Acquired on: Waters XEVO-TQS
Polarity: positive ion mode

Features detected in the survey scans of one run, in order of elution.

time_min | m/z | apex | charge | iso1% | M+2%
15.33 | 767.212 | 3.8e6 | - | - | -
15.33 | 767.532 | 3.7e6 | - | - | -
15.33 | 810.544 | 3.7e6 | - | - | -
15.33 | 821.297 | 3.7e6 | - | - | -
15.33 | 360.618 | 3.7e6 | - | - | -
15.33 | 780.973 | 3.6e6 | - | - | -
15.33 | 781.677 | 3.5e6 | - | - | -
15.33 | 793.262 | 3.5e6 | - | - | -
15.33 | 767.276 | 3.5e6 | - | - | -
15.33 | 769.196 | 3.4e6 | - | - | -
15.33 | 769.452 | 3.4e6 | - | - | -
15.33 | 768.236 | 3.4e6 | - | - | -
15.33 | 767.404 | 3.4e6 | - | - | -
15.33 | 784.750 | 3.4e6 | - | - | -
15.33 | 810.992 | 3.3e6 | - | - | -
15.33 | 768.172 | 3.3e6 | - | - | -
15.33 | 826.097 | 3.2e6 | - | - | -
15.33 | 763.435 | 3.2e6 | - | - | -
15.33 | 769.388 | 3.1e6 | - | - | -
15.33 | 768.364 | 3.1e6 | - | - | -
15.33 | 785.518 | 3.1e6 | - | - | -
15.33 | 767.852 | 3.1e6 | - | - | -
15.33 | 768.044 | 3.0e6 | - | - | -
15.33 | 754.602 | 2.9e6 | - | - | -
15.33 | 794.799 | 2.8e6 | - | - | -
15.33 | 785.070 | 2.8e6 | - | - | -
15.33 | 769.836 | 2.8e6 | - | - | -
15.33 | 807.344 | 2.8e6 | - | - | -
15.33 | 767.980 | 2.7e6 | - | - | -
15.33 | 793.134 | 2.7e6 | - | - | -
15.33 | 807.920 | 2.6e6 | - | - | -
15.33 | 837.491 | 2.6e6 | - | - | -
15.33 | 767.724 | 2.6e6 | - | - | -
15.33 | 780.013 | 2.5e6 | - | - | -
15.33 | 754.282 | 2.5e6 | - | - | -
15.33 | 769.068 | 2.4e6 | - | - | -
15.33 | 754.218 | 2.4e6 | - | - | -
15.33 | 812.400 | 2.4e6 | - | - | -
15.33 | 769.644 | 2.4e6 | - | - | -
15.33 | 811.760 | 2.3e6 | - | - | -
